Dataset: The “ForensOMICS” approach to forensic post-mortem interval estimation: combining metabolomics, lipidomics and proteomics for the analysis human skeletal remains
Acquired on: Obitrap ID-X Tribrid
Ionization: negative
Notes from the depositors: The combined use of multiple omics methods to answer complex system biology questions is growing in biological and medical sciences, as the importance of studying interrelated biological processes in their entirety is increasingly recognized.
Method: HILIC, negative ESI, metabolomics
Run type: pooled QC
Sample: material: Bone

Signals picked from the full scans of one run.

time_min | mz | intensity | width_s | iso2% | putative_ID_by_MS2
7.21 | 581.432 | 7.9e5 | 6 | 26 |
7.22 | 591.460 | 3.5e6 | 7 | 9 | C36H63O6-
7.22 | 632.498 | 1.9e6 | 8 | 10 |
7.22 | 608.454 | 3.3e5 | 11 | 12 |
7.23 | 733.560 | 3.9e5 | 7 | - |
7.24 | 561.486 | 1.2e6 | 7 | 9 |
7.24 | 845.647 | 5.2e5 | 7 | 16 |
7.25 | 721.559 | 2.7e5 | 6 | 11 |
7.27 | 706.489 | 3.7e5 | 6 | 12 |
7.29 | 568.492 | 3.5e6 | 5 | 8 | C34H66NO5-
7.29 | 558.463 | 1.2e6 | 5 | 32 |
7.29 | 585.482 | 9.3e5 | 5 | 7 |
7.29 | 495.476 | 6.3e5 | 6 | 8 | C32H63O3-
7.29 | 961.694 | 3.9e5 | 19 | - |
7.29 | 682.469 | 3.9e5 | 5 | 16 |
7.31 | 508.347 | 2.8e5 | 70 | - |
7.33 | 598.503 | 1.3e6 | 5 | - | C35H68NO6-
7.33 | 607.455 | 7.4e5 | 5 | - |
7.33 | 588.474 | 6.8e5 | 5 | 30 |
7.33 | 807.630 | 6.6e5 | 6 | 11 |
7.33 | 615.493 | 3.5e5 | 5 | - |
7.36 | 719.544 | 2.6e5 | 6 | - |
7.37 | 833.646 | 4.2e5 | 6 | 12 |
7.40 | 987.710 | 4.6e5 | 18 | - |
7.41 | 709.559 | 6.1e5 | 6 | 11 |
7.42 | 819.632 | 8.0e5 | 9 | - |
7.42 | 721.559 | 6.0e5 | 6 | 12 |
7.44 | 778.557 | 2.8e6 | 5 | 14 |
7.44 | 846.544 | 3.7e5 | 5 | 15 |
7.46 | 845.647 | 6.3e5 | 8 | - |
7.47 | 747.575 | 6.6e5 | 7 | 15 |
7.48 | 775.594 | 8.7e6 | 6 | 12 |
7.48 | 735.575 | 2.0e6 | 6 | 13 |
7.48 | 843.581 | 1.1e6 | 6 | 12 | C43H85N2NaO10P-
7.48 | 911.568 | 3.3e5 | 6 | 15 |
7.48 | 781.579 | 3.0e5 | 6 | 21 |
7.49 | 804.573 | 4.5e6 | 6 | 12 |
7.49 | 847.652 | 2.9e5 | 7 | 18 |
7.50 | 872.559 | 5.3e5 | 6 | 16 |
7.53 | 519.404 | 4.3e5 | 5 | 6 |
